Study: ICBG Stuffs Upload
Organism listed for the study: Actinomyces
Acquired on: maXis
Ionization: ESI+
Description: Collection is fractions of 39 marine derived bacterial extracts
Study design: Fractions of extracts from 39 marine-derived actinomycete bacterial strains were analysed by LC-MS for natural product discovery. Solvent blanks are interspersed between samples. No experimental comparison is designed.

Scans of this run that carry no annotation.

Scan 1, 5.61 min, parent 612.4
612.6 -- 44 | 612.4 -- 42 | 603.4 -- 29 | 597.3 -- 33 | 590.8 -- 32 | 572.2 -- 28 | 571.6 -- 31 | 570.7 -- 33 | 563.3 -- 30 | 559.3 -- 30 | 551.3 -- 36 | 516.6 -- 29 | 507.3 -- 35 | 390.7 -- 30 | 390.2 -- 31 | 375.2 -- 33 | 316.2 -- 33 | 291.1 -- 45 | 253.1 -- 28 | 246.6 -- 29 | 216.6 -- 28 | 203.1 -- 36 | 199.1 -- 28 | 182.1 -- 30 | 180.6 -- 31 | 178.1 -- 28 | 177.1 -- 32 | 175.1 -- 28 | 149.1 -- 30 | 139.1 -- 35 | 133.1 -- 65 | 115.6 -- 28 | 109.1 -- 100 | 102.1 -- 30 | 53.5 -- 30 | 52.6 -- 30.

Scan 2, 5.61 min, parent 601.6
601.9 -- 67 | 601.6 -- 37 | 601.4 -- 37 | 599.9 -- 38 | 598.7 -- 40 | 597.3 -- 48 | 585.7 -- 38 | 581.3 -- 40 | 570.8 -- 41 | 568.8 -- 39 | 563.3 -- 38 | 552.1 -- 38 | 536.7 -- 41 | 481.3 -- 38 | 481.3 -- 39 | 447.9 -- 39 | 412.6 -- 41 | 411.7 -- 38 | 356.2 -- 40 | 275.7 -- 38 | 271.2 -- 52 | 225.9 -- 38 | 201.4 -- 37 | 188.1 -- 36 | 180.1 -- 64 | 159.0 -- 54 | 150.4 -- 37 | 146.1 -- 36 | 133.1 -- 59 | 127.1 -- 49 | 124.6 -- 38 | 124.1 -- 100 | 122.1 -- 46 | 109.6 -- 37 | 102.1 -- 48 | 101.1 -- 36.

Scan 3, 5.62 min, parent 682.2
682.4 -- 100 | 681.9 -- 68 | 667.4 -- 33 | 658.6 -- 31 | 637.9 -- 29 | 632.5 -- 30 | 607.3 -- 36 | 573.4 -- 28 | 573.1 -- 30 | 570.7 -- 33 | 475.3 -- 28 | 451.5 -- 34 | 433.2 -- 41 | 428.7 -- 28 | 421.3 -- 31 | 405.2 -- 30 | 375.2 -- 31 | 369.9 -- 31 | 364.2 -- 28 | 279.1 -- 36 | 239.1 -- 31 | 238.1 -- 28 | 215.1 -- 48 | 209.1 -- 33 | 206.4 -- 31 | 205.8 -- 37 | 194.9 -- 31 | 164.4 -- 30 | 160.1 -- 28 | 156.1 -- 29 | 151.1 -- 41 | 146.4 -- 29 | 146.1 -- 54 | 144.1 -- 32 | 133.1 -- 49 | 109.1 -- 31.

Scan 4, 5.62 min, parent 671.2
671.4 -- 100 | 671.2 -- 44 | 670.9 -- 17 | 659.7 -- 16 | 659.2 -- 38 | 649.4 -- 20 | 634.1 -- 19 | 596.0 -- 17 | 588.7 -- 16 | 539.3 -- 26 | 536.3 -- 17 | 530.3 -- 17 | 529.7 -- 16 | 490.3 -- 16 | 471.8 -- 16 | 451.8 -- 16 | 383.2 -- 17 | 359.2 -- 30 | 346.2 -- 18 | 305.1 -- 19 | 274.2 -- 17 | 253.1 -- 19 | 239.1 -- 18 | 199.1 -- 24 | 191.1 -- 16 | 178.1 -- 19 | 158.6 -- 16 | 155.1 -- 20 | 146.6 -- 18 | 133.1 -- 45 | 127.7 -- 18 | 124.6 -- 18 | 123.1 -- 16 | 101.1 -- 25 | 51.9 -- 17 | 46.0 -- 20.

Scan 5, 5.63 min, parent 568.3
568.6 -- 37 | 568.3 -- 37 | 561.3 -- 35 | 552.3 -- 39 | 523.3 -- 35 | 490.6 -- 36 | 474.9 -- 34 | 410.2 -- 37 | 332.2 -- 39 | 305.2 -- 37 | 292.9 -- 41 | 276.6 -- 37 | 240.1 -- 36 | 231.6 -- 39 | 217.1 -- 40 | 203.1 -- 39 | 201.6 -- 52 | 195.1 -- 66 | 181.6 -- 43 | 167.1 -- 40 | 159.1 -- 37 | 151.1 -- 45 | 150.1 -- 35 | 149.4 -- 41 | 143.1 -- 36 | 140.7 -- 39 | 138.0 -- 42 | 133.1 -- 100 | 109.6 -- 37 | 109.1 -- 73 | 102.1 -- 37 | 77.6 -- 35.

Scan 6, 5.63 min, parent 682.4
682.6 -- 70 | 682.4 -- 63 | 682.2 -- 100 | 680.7 -- 68 | 667.8 -- 75 | 657.7 -- 35 | 637.4 -- 55 | 620.4 -- 34 | 602.3 -- 45 | 573.3 -- 37 | 549.4 -- 38 | 539.4 -- 37 | 519.3 -- 47 | 380.2 -- 60 | 378.2 -- 35 | 343.8 -- 43 | 340.5 -- 37 | 321.1 -- 39 | 253.2 -- 40 | 242.5 -- 37 | 235.1 -- 35 | 224.1 -- 43 | 212.6 -- 34 | 180.1 -- 34 | 165.1 -- 43 | 159.7 -- 37 | 149.1 -- 46 | 147.1 -- 50 | 141.1 -- 47 | 131.1 -- 63 | 129.1 -- 50 | 125.1 -- 37 | 115.7 -- 45 | 110.1 -- 38 | 93.8 -- 38 | 66.6 -- 36.

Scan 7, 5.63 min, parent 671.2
671.4 -- 100 | 671.3 -- 47 | 671.2 -- 40 | 671.1 -- 63 | 670.9 -- 57 | 657.9 -- 37 | 644.0 -- 45 | 641.0 -- 47 | 638.9 -- 37 | 638.1 -- 66 | 634.6 -- 37 | 565.3 -- 39 | 514.3 -- 40 | 509.3 -- 52 | 433.2 -- 37 | 396.8 -- 40 | 395.2 -- 69 | 388.7 -- 43 | 331.7 -- 39 | 266.2 -- 45 | 224.1 -- 40 | 189.0 -- 48 | 177.1 -- 44 | 173.1 -- 43 | 168.4 -- 47 | 159.1 -- 37 | 158.1 -- 39 | 147.1 -- 74 | 144.1 -- 39 | 133.1 -- 46 | 117.1 -- 37 | 112.7 -- 37 | 109.1 -- 43 | 102.1 -- 41 | 77.9 -- 43 | 76.6 -- 40.

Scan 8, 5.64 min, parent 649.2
649.4 -- 42 | 649.3 -- 41 | 649.1 -- 100 | 648.9 -- 83 | 647.6 -- 48 | 647.0 -- 24 | 645.9 -- 24 | 617.4 -- 23 | 616.4 -- 25 | 605.4 -- 24 | 601.6 -- 23 | 579.4 -- 24 | 553.8 -- 25 | 495.2 -- 23 | 469.8 -- 24 | 464.8 -- 23 | 433.9 -- 27 | 413.8 -- 25 | 368.2 -- 24 | 328.5 -- 25 | 319.2 -- 23 | 313.2 -- 24 | 281.6 -- 27 | 267.2 -- 23 | 233.1 -- 28 | 225.1 -- 23 | 205.8 -- 23 | 158.1 -- 28 | 153.1 -- 25 | 151.1 -- 26 | 150.1 -- 25 | 145.0 -- 39 | 136.6 -- 25 | 135.7 -- 28 | 133.1 -- 54 | 124.1 -- 24.

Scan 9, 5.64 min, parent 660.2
660.4 -- 100 | 660.1 -- 84 | 659.9 -- 50 | 658.7 -- 33 | 656.9 -- 28 | 650.2 -- 37 | 632.4 -- 29 | 632.0 -- 28 | 631.6 -- 27 | 627.2 -- 33 | 623.6 -- 34 | 605.7 -- 29 | 570.3 -- 31 | 566.1 -- 31 | 468.3 -- 33 | 396.7 -- 30 | 393.2 -- 31 | 366.2 -- 28 | 323.8 -- 27 | 317.2 -- 31 | 246.1 -- 31 | 218.5 -- 27 | 209.5 -- 32 | 177.1 -- 54 | 172.1 -- 28 | 136.1 -- 30 | 133.1 -- 61 | 132.1 -- 28 | 131.1 -- 30 | 129.1 -- 28 | 127.7 -- 37 | 127.1 -- 32 | 124.1 -- 28 | 120.7 -- 27 | 102.1 -- 30 | 61.4 -- 29.

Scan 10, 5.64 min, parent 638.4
638.6 -- 40 | 638.4 -- 80 | 638.1 -- 100 | 636.6 -- 42 | 635.4 -- 27 | 634.8 -- 27 | 627.4 -- 25 | 626.6 -- 27 | 624.0 -- 30 | 623.6 -- 50 | 621.9 -- 26 | 562.0 -- 30 | 509.8 -- 26 | 413.3 -- 25 | 353.9 -- 33 | 265.1 -- 27 | 237.1 -- 26 | 233.2 -- 30 | 220.8 -- 25 | 189.1 -- 27 | 185.1 -- 26 | 177.0 -- 51 | 160.1 -- 27 | 150.1 -- 26 | 149.2 -- 27 | 145.0 -- 31 | 134.4 -- 27 | 134.1 -- 45 | 133.1 -- 87 | 125.1 -- 26 | 116.1 -- 27 | 116.1 -- 29 | 109.1 -- 26 | 102.1 -- 26 | 90.4 -- 25 | 76.8 -- 29.

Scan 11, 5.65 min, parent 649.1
649.4 -- 65 | 649.1 -- 100 | 648.9 -- 33 | 635.2 -- 34 | 627.1 -- 34 | 623.4 -- 40 | 617.4 -- 42 | 602.1 -- 42 | 537.3 -- 33 | 531.3 -- 34 | 502.0 -- 38 | 491.3 -- 38 | 479.2 -- 54 | 433.3 -- 39 | 402.2 -- 33 | 394.6 -- 40 | 327.2 -- 32 | 247.1 -- 59 | 233.1 -- 83 | 207.1 -- 34 | 205.8 -- 33 | 177.1 -- 37 | 175.1 -- 62 | 159.1 -- 33 | 155.7 -- 36 | 151.6 -- 33 | 151.1 -- 35 | 137.6 -- 36 | 136.1 -- 36 | 133.1 -- 87 | 124.1 -- 54 | 87.3 -- 44 | 85.9 -- 36.

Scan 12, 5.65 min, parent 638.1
638.4 -- 85 | 638.1 -- 100 | 636.6 -- 37 | 623.8 -- 34 | 610.3 -- 40 | 597.1 -- 31 | 570.7 -- 35 | 537.3 -- 33 | 535.3 -- 32 | 525.1 -- 36 | 521.3 -- 40 | 518.0 -- 35 | 514.3 -- 63 | 500.3 -- 32 | 497.6 -- 35 | 390.2 -- 41 | 389.2 -- 34 | 370.5 -- 31 | 328.2 -- 47 | 289.2 -- 57 | 263.8 -- 37 | 210.1 -- 32 | 207.0 -- 49 | 204.1 -- 36 | 189.1 -- 47 | 182.1 -- 36 | 177.1 -- 37 | 171.7 -- 34 | 171.1 -- 41 | 168.1 -- 35 | 147.9 -- 36 | 145.7 -- 31 | 134.1 -- 32 | 129.1 -- 60 | 122.1 -- 31 | 116.1 -- 41.

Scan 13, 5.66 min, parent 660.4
660.4 -- 67 | 660.1 -- 100 | 658.8 -- 42 | 658.6 -- 39 | 658.6 -- 39 | 658.4 -- 42 | 658.0 -- 40 | 650.2 -- 42 | 642.7 -- 43 | 632.4 -- 75 | 561.3 -- 42 | 498.8 -- 49 | 477.5 -- 42 | 400.2 -- 45 | 393.7 -- 37 | 386.3 -- 42 | 290.2 -- 42 | 253.1 -- 38 | 221.1 -- 57 | 213.1 -- 40 | 187.1 -- 40 | 179.1 -- 41 | 169.1 -- 47 | 163.8 -- 36 | 151.1 -- 70 | 149.7 -- 40 | 147.5 -- 41 | 147.1 -- 57 | 146.4 -- 39 | 146.1 -- 73 | 144.1 -- 47 | 124.1 -- 41 | 102.1 -- 55 | 94.3 -- 38 | 94.1 -- 41 | 78.6 -- 42.

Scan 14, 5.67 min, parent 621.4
610.3 -- 40 | 605.8 -- 44 | 605.6 -- 73 | 605.4 -- 58 | 605.1 -- 85 | 604.0 -- 40 | 599.4 -- 39 | 579.9 -- 38 | 578.7 -- 41 | 506.8 -- 63 | 506.6 -- 41 | 465.3 -- 51 | 446.6 -- 40 | 378.8 -- 38 | 378.2 -- 44 | 365.2 -- 52 | 360.5 -- 42 | 322.2 -- 48 | 231.1 -- 41 | 210.4 -- 38 | 205.1 -- 39 | 202.1 -- 40 | 199.1 -- 54 | 189.7 -- 50 | 183.1 -- 39 | 177.1 -- 47 | 169.1 -- 42 | 159.0 -- 58 | 147.1 -- 53 | 143.8 -- 41 | 140.1 -- 41 | 133.1 -- 100 | 129.6 -- 38 | 119.0 -- 38 | 117.0 -- 41 | 107.1 -- 45.

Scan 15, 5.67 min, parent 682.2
682.4 -- 100 | 682.2 -- 44 | 681.9 -- 55 | 670.8 -- 44 | 667.4 -- 46 | 652.4 -- 49 | 641.4 -- 43 | 637.3 -- 45 | 611.4 -- 52 | 552.3 -- 49 | 448.8 -- 46 | 361.2 -- 46 | 320.2 -- 42 | 287.2 -- 43 | 269.2 -- 47 | 261.9 -- 45 | 251.1 -- 42 | 219.6 -- 43 | 217.1 -- 45 | 210.1 -- 45 | 199.1 -- 56 | 195.1 -- 50 | 180.1 -- 45 | 177.1 -- 53 | 158.4 -- 46 | 154.1 -- 45 | 146.1 -- 43 | 134.1 -- 42 | 133.1 -- 60 | 131.1 -- 48 | 130.4 -- 43 | 126.3 -- 43 | 122.4 -- 45 | 102.1 -- 48 | 101.1 -- 44 | 89.1 -- 41.

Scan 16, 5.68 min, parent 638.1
638.4 -- 77 | 638.1 -- 70 | 637.9 -- 85 | 635.4 -- 43 | 628.4 -- 43 | 609.3 -- 46 | 570.9 -- 46 | 556.3 -- 46 | 553.3 -- 60 | 550.9 -- 46 | 550.0 -- 46 | 468.3 -- 45 | 457.9 -- 50 | 403.2 -- 54 | 395.2 -- 47 | 379.6 -- 51 | 224.1 -- 52 | 220.5 -- 43 | 219.1 -- 46 | 199.1 -- 49 | 178.1 -- 53 | 177.1 -- 100 | 173.6 -- 44 | 170.3 -- 43 | 163.1 -- 49 | 163.1 -- 45 | 155.1 -- 44 | 153.6 -- 46 | 151.1 -- 57 | 144.1 -- 46 | 131.1 -- 48 | 117.1 -- 43 | 116.1 -- 42 | 109.6 -- 45 | 109.1 -- 59 | 94.1 -- 50.

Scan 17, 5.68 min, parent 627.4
627.6 -- 62 | 627.4 -- 66 | 627.1 -- 100 | 627.1 -- 53 | 624.6 -- 35 | 620.0 -- 36 | 615.8 -- 42 | 614.6 -- 37 | 597.4 -- 50 | 594.3 -- 50 | 541.8 -- 35 | 537.3 -- 50 | 500.3 -- 35 | 494.3 -- 40 | 456.8 -- 44 | 438.6 -- 36 | 428.9 -- 35 | 406.7 -- 35 | 351.7 -- 36 | 350.2 -- 35 | 248.0 -- 34 | 247.1 -- 39 | 235.1 -- 36 | 231.1 -- 60 | 223.1 -- 38 | 221.1 -- 52 | 203.1 -- 36 | 199.1 -- 35 | 177.1 -- 53 | 175.1 -- 50 | 169.1 -- 34 | 158.1 -- 40 | 153.1 -- 38 | 147.0 -- 34 | 133.1 -- 65 | 131.1 -- 40.

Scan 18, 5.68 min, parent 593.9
594.1 -- 82 | 593.8 -- 91 | 587.0 -- 60 | 577.3 -- 54 | 570.5 -- 52 | 561.9 -- 62 | 557.1 -- 52 | 512.6 -- 89 | 507.3 -- 73 | 506.2 -- 48 | 505.0 -- 53 | 502.3 -- 53 | 471.3 -- 52 | 435.8 -- 50 | 416.2 -- 58 | 393.2 -- 48 | 375.2 -- 68 | 314.2 -- 60 | 264.8 -- 52 | 231.1 -- 48 | 221.1 -- 48 | 216.1 -- 96 | 203.8 -- 50 | 203.1 -- 78 | 192.5 -- 52 | 191.1 -- 82 | 177.6 -- 55 | 177.1 -- 48 | 168.1 -- 100 | 165.6 -- 49 | 165.1 -- 53 | 151.1 -- 48 | 141.1 -- 48 | 133.1 -- 79 | 102.1 -- 54 | 74.2 -- 54.

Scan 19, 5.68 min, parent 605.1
605.4 -- 86 | 605.1 -- 72 | 604.9 -- 35 | 603.4 -- 30 | 592.1 -- 30 | 588.5 -- 30 | 575.5 -- 31 | 569.4 -- 31 | 568.7 -- 29 | 560.3 -- 29 | 530.7 -- 28 | 530.3 -- 30 | 507.3 -- 28 | 486.6 -- 27 | 464.6 -- 27 | 421.2 -- 32 | 396.2 -- 31 | 392.6 -- 30 | 350.5 -- 26 | 344.7 -- 27 | 326.2 -- 30 | 317.2 -- 32 | 259.2 -- 27 | 243.1 -- 27 | 215.1 -- 32 | 213.1 -- 34 | 206.1 -- 29 | 174.4 -- 28 | 163.1 -- 28 | 158.1 -- 27 | 150.7 -- 27 | 149.7 -- 26 | 148.1 -- 31 | 133.1 -- 100 | 133.1 -- 26 | 102.6 -- 32.

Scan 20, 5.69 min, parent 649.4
649.7 -- 29 | 649.4 -- 75 | 649.1 -- 87 | 647.8 -- 35 | 647.7 -- 50 | 647.4 -- 74 | 645.7 -- 26 | 645.4 -- 28 | 597.0 -- 34 | 573.8 -- 26 | 572.6 -- 34 | 570.8 -- 32 | 549.3 -- 26 | 488.1 -- 34 | 466.1 -- 28 | 465.2 -- 25 | 449.1 -- 28 | 443.6 -- 25 | 439.3 -- 28 | 426.2 -- 26 | 413.9 -- 28 | 404.5 -- 32 | 278.5 -- 25 | 233.1 -- 30 | 217.1 -- 26 | 216.9 -- 25 | 206.1 -- 26 | 193.6 -- 25 | 158.4 -- 30 | 151.1 -- 45 | 134.1 -- 34 | 133.1 -- 100 | 131.1 -- 31 | 116.1 -- 26 | 102.6 -- 27 | 102.1 -- 29.

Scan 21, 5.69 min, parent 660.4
658.8 -- 48 | 658.0 -- 45 | 637.4 -- 49 | 636.4 -- 53 | 595.4 -- 44 | 580.3 -- 50 | 573.1 -- 54 | 562.3 -- 45 | 522.8 -- 51 | 486.6 -- 49 | 468.3 -- 43 | 457.3 -- 44 | 435.2 -- 46 | 416.8 -- 43 | 407.2 -- 46 | 389.2 -- 45 | 310.1 -- 52 | 300.2 -- 47 | 275.1 -- 67 | 259.1 -- 48 | 234.9 -- 53 | 233.1 -- 44 | 215.1 -- 45 | 202.1 -- 45 | 197.6 -- 46 | 158.1 -- 50 | 146.1 -- 51 | 145.1 -- 45 | 133.1 -- 100 | 131.1 -- 44 | 124.1 -- 82 | 75.4 -- 46.

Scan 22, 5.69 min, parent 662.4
662.4 -- 84 | 662.1 -- 94 | 662.1 -- 78 | 660.9 -- 64 | 660.6 -- 52 | 660.4 -- 100 | 660.2 -- 86 | 660.1 -- 65 | 641.8 -- 51 | 634.9 -- 52 | 627.1 -- 51 | 626.6 -- 53 | 622.4 -- 54 | 564.7 -- 61 | 488.3 -- 97 | 456.6 -- 53 | 456.2 -- 54 | 447.0 -- 50 | 442.8 -- 55 | 442.2 -- 53 | 432.3 -- 51 | 427.2 -- 52 | 313.2 -- 54 | 277.1 -- 54 | 224.1 -- 54 | 202.5 -- 53 | 190.1 -- 55 | 189.1 -- 92 | 187.8 -- 51 | 187.1 -- 57 | 177.1 -- 50 | 151.1 -- 96 | 131.6 -- 49 | 122.6 -- 51 | 102.1 -- 61 | 77.6 -- 52.

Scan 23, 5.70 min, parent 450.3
415.3 -- 36 | 414.3 -- 49 | 339.3 -- 100 | 322.3 -- 26 | 321.3 -- 57 | 297.3 -- 28 | 297.2 -- 31 | 243.2 -- 28 | 229.2 -- 39 | 227.2 -- 26 | 225.2 -- 32 | 215.2 -- 66 | 215.1 -- 32 | 213.2 -- 35 | 211.1 -- 47 | 201.2 -- 43 | 199.1 -- 34 | 187.1 -- 32 | 183.1 -- 52 | 177.1 -- 26 | 175.1 -- 49 | 173.1 -- 55 | 161.1 -- 55 | 159.1 -- 74 | 158.1 -- 37 | 157.1 -- 33 | 149.1 -- 34 | 147.1 -- 61 | 145.1 -- 60 | 143.1 -- 25 | 135.1 -- 41 | 133.1 -- 39 | 121.1 -- 54 | 119.1 -- 46 | 109.1 -- 38 | 107.1 -- 32.

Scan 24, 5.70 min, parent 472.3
472.3 -- 100 | 470.3 -- 7 | 463.4 -- 8 | 460.3 -- 7 | 454.3 -- 9 | 453.3 -- 12 | 431.1 -- 7 | 427.3 -- 8 | 398.3 -- 12 | 397.3 -- 13 | 396.1 -- 7 | 392.8 -- 7 | 389.0 -- 6 | 351.7 -- 7 | 342.2 -- 8 | 328.7 -- 6 | 316.9 -- 7 | 279.2 -- 10 | 244.1 -- 7 | 239.2 -- 7 | 233.0 -- 10 | 225.6 -- 9 | 221.1 -- 7 | 217.1 -- 7 | 175.6 -- 9 | 165.1 -- 7 | 162.1 -- 7 | 162.0 -- 9 | 158.1 -- 7 | 155.0 -- 6 | 145.0 -- 12 | 133.1 -- 8 | 114.4 -- 8 | 78.7 -- 7 | 71.7 -- 9 | 61.1 -- 7.

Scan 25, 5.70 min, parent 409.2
409.2 -- 100 | 409.1 -- 12 | 406.2 -- 12 | 363.2 -- 11 | 363.1 -- 15 | 358.2 -- 15 | 354.9 -- 12 | 354.2 -- 13 | 332.9 -- 16 | 328.1 -- 14 | 327.1 -- 15 | 315.9 -- 14 | 295.4 -- 13 | 291.1 -- 11 | 290.6 -- 12 | 289.1 -- 20 | 277.3 -- 13 | 274.9 -- 15 | 270.0 -- 10 | 255.0 -- 11 | 244.6 -- 15 | 242.9 -- 11 | 238.9 -- 10 | 231.2 -- 13 | 219.1 -- 16 | 215.6 -- 19 | 212.5 -- 17 | 199.0 -- 13 | 189.9 -- 17 | 177.1 -- 12 | 159.0 -- 15 | 151.1 -- 14 | 109.1 -- 14 | 100.8 -- 13 | 68.5 -- 14 | 53.0 -- 12.

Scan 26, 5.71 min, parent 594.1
594.1 -- 90 | 593.9 -- 62 | 589.8 -- 53 | 572.3 -- 37 | 551.4 -- 38 | 538.8 -- 38 | 528.3 -- 39 | 517.5 -- 39 | 490.3 -- 37 | 481.3 -- 41 | 449.3 -- 37 | 440.2 -- 76 | 409.2 -- 60 | 336.8 -- 35 | 305.2 -- 35 | 287.1 -- 35 | 286.5 -- 44 | 249.8 -- 36 | 248.2 -- 37 | 212.1 -- 36 | 196.8 -- 38 | 196.4 -- 40 | 164.1 -- 36 | 160.6 -- 40 | 158.1 -- 37 | 148.4 -- 44 | 146.1 -- 57 | 145.1 -- 36 | 143.1 -- 36 | 139.1 -- 40 | 138.1 -- 39 | 133.1 -- 100 | 132.5 -- 35 | 131.0 -- 36 | 124.1 -- 35 | 59.9 -- 43.

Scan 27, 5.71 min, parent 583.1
583.3 -- 85 | 583.1 -- 72 | 581.3 -- 44 | 579.6 -- 47 | 545.2 -- 54 | 543.4 -- 50 | 536.0 -- 53 | 534.0 -- 48 | 519.3 -- 47 | 505.1 -- 44 | 500.3 -- 53 | 487.7 -- 47 | 453.6 -- 46 | 452.2 -- 47 | 439.3 -- 46 | 427.9 -- 48 | 395.2 -- 45 | 384.2 -- 44 | 375.2 -- 45 | 325.5 -- 46 | 282.7 -- 46 | 269.2 -- 48 | 245.1 -- 46 | 238.1 -- 73 | 225.1 -- 49 | 221.6 -- 47 | 202.1 -- 100 | 195.1 -- 45 | 180.1 -- 50 | 177.8 -- 55 | 174.4 -- 49 | 169.4 -- 51 | 165.1 -- 50 | 146.1 -- 43 | 129.1 -- 52 | 126.8 -- 44.

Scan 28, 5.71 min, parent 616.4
616.5 -- 60 | 616.4 -- 77 | 614.0 -- 63 | 605.8 -- 63 | 587.2 -- 74 | 583.4 -- 74 | 582.8 -- 66 | 570.4 -- 64 | 565.4 -- 65 | 564.0 -- 64 | 550.3 -- 61 | 547.1 -- 60 | 536.0 -- 67 | 504.3 -- 66 | 491.3 -- 68 | 467.3 -- 60 | 465.3 -- 63 | 442.2 -- 60 | 439.0 -- 68 | 400.7 -- 60 | 397.5 -- 64 | 371.2 -- 73 | 356.2 -- 66 | 305.1 -- 96 | 291.2 -- 62 | 282.2 -- 60 | 225.5 -- 64 | 215.1 -- 75 | 206.1 -- 70 | 199.1 -- 70 | 195.6 -- 67 | 187.1 -- 76 | 180.1 -- 100 | 155.1 -- 63 | 144.1 -- 59 | 129.1 -- 87.

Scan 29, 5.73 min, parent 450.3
339.3 -- 62 | 334.2 -- 38 | 321.3 -- 52 | 305.0 -- 32 | 293.9 -- 35 | 254.2 -- 32 | 245.2 -- 45 | 243.2 -- 34 | 239.2 -- 49 | 228.2 -- 38 | 226.2 -- 46 | 211.1 -- 35 | 204.2 -- 32 | 183.1 -- 31 | 177.1 -- 64 | 176.2 -- 31 | 175.1 -- 31 | 173.1 -- 32 | 171.1 -- 31 | 163.1 -- 49 | 162.1 -- 35 | 161.1 -- 100 | 158.1 -- 45 | 151.1 -- 37 | 149.1 -- 36 | 148.1 -- 39 | 147.1 -- 33 | 135.1 -- 53 | 133.1 -- 31 | 125.1 -- 34 | 121.1 -- 32 | 111.1 -- 38 | 109.1 -- 32 | 107.1 -- 31 | 104.3 -- 31 | 58.3 -- 35.

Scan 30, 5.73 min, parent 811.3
803.0 -- 4 | 798.5 -- 4 | 711.4 -- 4 | 606.3 -- 5 | 595.4 -- 4 | 591.5 -- 4 | 523.3 -- 4 | 500.8 -- 4 | 452.6 -- 5 | 437.2 -- 4 | 430.5 -- 5 | 428.1 -- 4 | 427.1 -- 20 | 426.1 -- 17 | 425.1 -- 100 | 424.8 -- 4 | 409.2 -- 4 | 385.9 -- 5 | 354.5 -- 4 | 304.3 -- 4 | 279.1 -- 5 | 243.1 -- 4 | 240.1 -- 4 | 177.1 -- 6 | 173.1 -- 5 | 158.4 -- 6 | 158.3 -- 4 | 154.4 -- 6 | 144.1 -- 4 | 140.1 -- 4 | 139.9 -- 4 | 135.1 -- 4 | 135.0 -- 6 | 133.1 -- 4 | 117.1 -- 4 | 101.5 -- 5.

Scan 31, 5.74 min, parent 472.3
472.3 -- 100 | 468.8 -- 30 | 407.1 -- 33 | 398.3 -- 33 | 397.1 -- 39 | 392.5 -- 27 | 385.1 -- 37 | 377.8 -- 30 | 369.7 -- 45 | 367.7 -- 37 | 349.3 -- 30 | 338.8 -- 27 | 320.8 -- 37 | 302.9 -- 36 | 291.1 -- 31 | 289.1 -- 37 | 249.0 -- 33 | 247.1 -- 33 | 247.0 -- 39 | 242.9 -- 30 | 237.0 -- 36 | 219.0 -- 30 | 203.0 -- 29 | 197.0 -- 31 | 158.6 -- 39 | 153.0 -- 36 | 145.1 -- 40 | 144.0 -- 26 | 143.0 -- 39 | 131.1 -- 45 | 125.1 -- 37 | 115.0 -- 29 | 105.1 -- 34 | 99.0 -- 42 | 95.0 -- 41 | 86.2 -- 42.

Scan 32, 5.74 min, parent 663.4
663.6 -- 52 | 663.4 -- 46 | 663.4 -- 37 | 656.4 -- 25 | 653.0 -- 22 | 642.1 -- 29 | 624.3 -- 34 | 618.0 -- 26 | 596.3 -- 29 | 593.4 -- 29 | 587.3 -- 23 | 553.0 -- 23 | 513.8 -- 25 | 475.9 -- 22 | 464.3 -- 23 | 419.8 -- 23 | 410.2 -- 37 | 409.2 -- 100 | 393.5 -- 24 | 379.1 -- 23 | 315.2 -- 24 | 307.7 -- 22 | 305.1 -- 22 | 251.1 -- 23 | 233.2 -- 24 | 224.1 -- 24 | 222.5 -- 24 | 200.1 -- 24 | 198.4 -- 24 | 180.4 -- 22 | 180.1 -- 24 | 175.1 -- 26 | 173.1 -- 26 | 153.1 -- 23 | 131.1 -- 41 | 116.1 -- 22.

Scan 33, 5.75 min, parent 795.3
793.5 -- 7 | 792.9 -- 5 | 791.0 -- 6 | 675.4 -- 6 | 612.9 -- 7 | 567.1 -- 6 | 545.9 -- 5 | 492.8 -- 6 | 472.8 -- 5 | 447.2 -- 6 | 412.2 -- 7 | 411.2 -- 13 | 410.2 -- 38 | 409.3 -- 6 | 409.2 -- 100 | 390.2 -- 6 | 338.2 -- 5 | 336.9 -- 5 | 324.0 -- 5 | 291.1 -- 5 | 289.2 -- 6 | 285.2 -- 6 | 261.6 -- 7 | 232.1 -- 7 | 202.6 -- 5 | 201.8 -- 6 | 200.1 -- 5 | 186.1 -- 8 | 167.1 -- 6 | 165.1 -- 7 | 134.1 -- 6 | 133.1 -- 5 | 133.1 -- 12 | 132.5 -- 7 | 131.1 -- 7 | 114.1 -- 6.

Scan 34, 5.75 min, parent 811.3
788.8 -- 24 | 769.5 -- 27 | 756.5 -- 27 | 700.7 -- 29 | 681.9 -- 25 | 654.9 -- 24 | 609.4 -- 24 | 587.9 -- 35 | 585.8 -- 24 | 536.3 -- 26 | 448.3 -- 24 | 427.1 -- 38 | 426.1 -- 57 | 425.1 -- 100 | 423.8 -- 40 | 420.2 -- 28 | 405.3 -- 42 | 404.4 -- 29 | 366.9 -- 26 | 363.2 -- 26 | 359.2 -- 24 | 357.9 -- 24 | 354.6 -- 29 | 290.1 -- 25 | 254.5 -- 32 | 246.1 -- 32 | 235.1 -- 25 | 214.1 -- 30 | 177.8 -- 29 | 167.0 -- 26 | 153.8 -- 38 | 145.1 -- 27 | 133.1 -- 30 | 131.1 -- 36 | 109.1 -- 30 | 104.1 -- 30.

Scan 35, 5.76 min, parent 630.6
630.9 -- 100 | 630.6 -- 44 | 630.4 -- 65 | 629.0 -- 23 | 618.4 -- 27 | 600.2 -- 24 | 579.3 -- 39 | 562.6 -- 26 | 546.8 -- 30 | 544.3 -- 22 | 540.0 -- 29 | 520.3 -- 25 | 514.8 -- 23 | 510.3 -- 24 | 506.3 -- 23 | 490.3 -- 23 | 482.3 -- 27 | 465.3 -- 23 | 425.2 -- 24 | 412.2 -- 24 | 409.2 -- 28 | 351.2 -- 22 | 271.2 -- 30 | 265.2 -- 26 | 221.1 -- 36 | 216.1 -- 25 | 203.1 -- 23 | 177.8 -- 22 | 173.4 -- 23 | 165.6 -- 28 | 165.1 -- 26 | 163.4 -- 22 | 146.1 -- 39 | 133.6 -- 24 | 133.1 -- 28 | 132.4 -- 25.

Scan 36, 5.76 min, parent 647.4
647.4 -- 42 | 647.2 -- 45 | 634.7 -- 40 | 634.4 -- 41 | 629.1 -- 41 | 607.2 -- 43 | 551.3 -- 56 | 550.7 -- 43 | 506.3 -- 48 | 480.6 -- 44 | 462.3 -- 43 | 458.3 -- 44 | 438.9 -- 54 | 432.3 -- 40 | 412.3 -- 41 | 409.2 -- 62 | 376.2 -- 41 | 375.2 -- 60 | 369.2 -- 45 | 365.2 -- 42 | 362.2 -- 44 | 301.2 -- 48 | 297.2 -- 43 | 264.5 -- 43 | 262.5 -- 40 | 217.1 -- 46 | 207.1 -- 50 | 202.5 -- 48 | 183.1 -- 47 | 151.1 -- 47 | 150.1 -- 48 | 145.1 -- 42 | 133.1 -- 100 | 127.1 -- 48 | 122.1 -- 47 | 117.1 -- 43.

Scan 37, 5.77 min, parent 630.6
630.9 -- 82 | 630.6 -- 47 | 630.4 -- 46 | 630.4 -- 100 | 629.0 -- 48 | 628.9 -- 46 | 623.6 -- 47 | 621.0 -- 91 | 611.4 -- 64 | 594.4 -- 45 | 593.2 -- 47 | 573.5 -- 46 | 553.9 -- 45 | 521.0 -- 50 | 510.6 -- 44 | 452.3 -- 46 | 426.7 -- 46 | 403.2 -- 56 | 399.2 -- 44 | 299.8 -- 49 | 264.1 -- 47 | 228.4 -- 53 | 224.6 -- 45 | 211.1 -- 48 | 193.8 -- 50 | 179.8 -- 46 | 174.4 -- 54 | 138.1 -- 50 | 133.1 -- 96 | 131.1 -- 43 | 126.2 -- 54 | 124.1 -- 83 | 109.1 -- 49 | 89.1 -- 48 | 87.6 -- 46 | 82.8 -- 46.

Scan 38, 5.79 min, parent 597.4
597.4 -- 100 | 593.7 -- 40 | 582.3 -- 35 | 581.3 -- 49 | 537.3 -- 51 | 476.8 -- 34 | 457.3 -- 60 | 456.3 -- 37 | 453.0 -- 34 | 433.3 -- 57 | 393.8 -- 35 | 389.2 -- 34 | 381.2 -- 37 | 379.2 -- 34 | 371.2 -- 37 | 369.9 -- 35 | 349.2 -- 33 | 346.9 -- 35 | 346.2 -- 37 | 335.1 -- 35 | 279.9 -- 38 | 233.1 -- 40 | 231.6 -- 34 | 213.1 -- 51 | 207.1 -- 40 | 198.5 -- 37 | 180.1 -- 36 | 177.1 -- 47 | 163.0 -- 35 | 154.0 -- 33 | 137.1 -- 33 | 133.1 -- 75 | 131.1 -- 33 | 130.4 -- 36 | 124.1 -- 62 | 102.1 -- 33.

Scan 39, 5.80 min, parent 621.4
621.4 -- 100 | 619.9 -- 15 | 619.6 -- 43 | 619.4 -- 10 | 619.4 -- 11 | 619.1 -- 10 | 618.4 -- 10 | 602.6 -- 10 | 586.6 -- 10 | 529.3 -- 10 | 467.3 -- 9 | 432.6 -- 9 | 419.3 -- 10 | 418.3 -- 10 | 408.6 -- 10 | 404.2 -- 11 | 396.7 -- 9 | 363.2 -- 9 | 346.7 -- 10 | 284.8 -- 9 | 273.1 -- 10 | 261.1 -- 11 | 247.2 -- 10 | 239.1 -- 9 | 234.1 -- 10 | 209.1 -- 11 | 180.6 -- 10 | 180.1 -- 10 | 173.4 -- 11 | 151.6 -- 9 | 150.9 -- 9 | 145.1 -- 9 | 139.7 -- 10 | 138.1 -- 10 | 133.1 -- 19 | 124.1 -- 9.

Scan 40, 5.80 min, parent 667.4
667.8 -- 54 | 667.6 -- 88 | 667.4 -- 100 | 667.1 -- 96 | 667.1 -- 88 | 665.4 -- 65 | 664.6 -- 68 | 653.4 -- 58 | 652.8 -- 58 | 646.8 -- 64 | 635.9 -- 65 | 616.6 -- 54 | 608.4 -- 55 | 591.6 -- 52 | 514.8 -- 48 | 513.3 -- 53 | 498.6 -- 50 | 492.3 -- 50 | 483.6 -- 58 | 474.2 -- 58 | 429.6 -- 48 | 376.2 -- 57 | 254.5 -- 60 | 224.6 -- 51 | 215.6 -- 64 | 215.5 -- 49 | 209.1 -- 52 | 208.1 -- 49 | 189.1 -- 50 | 179.6 -- 58 | 166.1 -- 50 | 147.0 -- 48 | 133.1 -- 89 | 124.1 -- 48 | 102.1 -- 53 | 78.2 -- 48.
